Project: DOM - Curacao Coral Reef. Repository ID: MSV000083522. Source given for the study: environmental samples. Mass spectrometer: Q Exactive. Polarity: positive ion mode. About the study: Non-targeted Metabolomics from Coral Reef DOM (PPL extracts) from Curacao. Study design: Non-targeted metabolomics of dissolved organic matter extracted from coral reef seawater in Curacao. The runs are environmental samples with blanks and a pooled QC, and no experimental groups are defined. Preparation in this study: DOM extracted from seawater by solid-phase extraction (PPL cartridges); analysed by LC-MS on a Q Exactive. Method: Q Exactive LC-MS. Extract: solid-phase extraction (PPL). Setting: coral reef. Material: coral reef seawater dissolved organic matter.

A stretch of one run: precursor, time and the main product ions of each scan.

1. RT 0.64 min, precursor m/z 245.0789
strong (>30%): 80.9481 82.9451 124.8974 164.9194 186.1004
medium (5-30%): 90.0914 126.8953 140.8711 142.8692 164.9311 185.1323 204.0563 227.0710 230.0896 245.0810
weak (<5%): 93.0697 132.1233 147.8728 224.7894

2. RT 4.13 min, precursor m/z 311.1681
strong (>30%): 311.1672
medium (5-30%): 81.0701 89.0598 93.0700 99.0805 105.0699 107.0857 109.0649 119.0857 121.0649 131.0858 135.0806 138.0914 139.0950 145.1012 161.0960 163.0755 163.1118 173.0962 181.0862 187.1119 219.1009 247.0958 247.1328 265.1051 275.1288 293.1452 294.1320

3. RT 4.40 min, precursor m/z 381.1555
strong (>30%): 157.1013 173.0962 183.1169 211.1122 213.1281 215.1075 229.1221 243.1016 243.1380 253.1235 257.1173 271.1338 275.1279 281.1181 289.1111 299.1282 303.1245 317.1035 317.1389 327.1233 335.1493 345.1346 345.1718 346.1298 363.1003 363.1458 364.1395 381.1581

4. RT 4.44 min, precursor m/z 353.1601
strong (>30%): 119.0857 154.0867 157.1014 173.0963 187.1117 201.0915 203.1067 215.1073 219.1012 229.1224 243.1013 243.1379 247.0961 261.1107 271.0967 271.1330 275.1290 289.1078 289.1441 299.1284 307.1190 307.1547 317.1025 317.1393 335.1139 335.1514 336.1463 353.1650

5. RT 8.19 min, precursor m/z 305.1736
strong (>30%): 305.1731
medium (5-30%): 81.0701 85.0650 93.0699 95.0855 105.0699 107.0857 109.0647 109.1013 119.0856 121.1013 133.1011 145.1013 147.1168 157.1013 159.1171 161.0965 171.1169 173.1325 175.1119 185.1324 189.1274 199.1480 201.1274 203.1431 259.1696 287.1645 287.2007

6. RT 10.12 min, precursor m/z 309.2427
strong (>30%): 81.0701 83.0858 85.0650 93.0701 95.0856 105.0700 107.0856 109.0649 109.1013 119.0857 121.1014 123.0805 123.1169 133.1013 135.1170 137.0962 145.1013 147.1170 151.1118 161.0962 161.1325 175.1116 179.1068 235.1317 277.1800 277.2166 291.1959 291.2313

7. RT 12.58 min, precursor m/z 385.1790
strong (>30%): 385.1784
medium (5-30%): 324.3261
weak (<5%): 215.9165 266.9411 279.1393

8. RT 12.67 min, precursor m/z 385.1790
strong (>30%): 385.1786
medium (5-30%): 324.3263
weak (<5%): 104.8676 263.7852

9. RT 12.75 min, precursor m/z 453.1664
strong (>30%): 385.1786
medium (5-30%): 371.1630
weak (<5%): 90.9769 426.2069

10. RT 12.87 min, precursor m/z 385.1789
strong (>30%): 385.1787
medium (5-30%): 324.3254
weak (<5%): 121.1273 154.1449

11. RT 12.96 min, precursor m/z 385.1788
strong (>30%): 385.1784
medium (5-30%): 324.3267

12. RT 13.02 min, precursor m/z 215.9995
strong (>30%): 87.9771 173.9887
weak (<5%): 165.1243 175.0850

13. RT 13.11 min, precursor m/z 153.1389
strong (>30%): 89.0021 153.1387
medium (5-30%): 79.9968 98.0073 101.0112 112.0180 117.9596 135.9702 140.9755
weak (<5%): 88.0044 92.0059 100.0141 102.0218 111.9685 118.9677 129.9792 130.0168

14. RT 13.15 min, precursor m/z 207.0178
strong (>30%): 115.9642
medium (5-30%): 116.9721 133.9747 156.9906 165.1135 165.9911 184.0015
weak (<5%): 83.0606 84.9458 89.0597 124.0869 138.9798 142.9755 148.0870 149.0711 149.0957 153.9594 155.9747 161.0961 166.0981 189.1136 190.0319 190.0978 207.0175
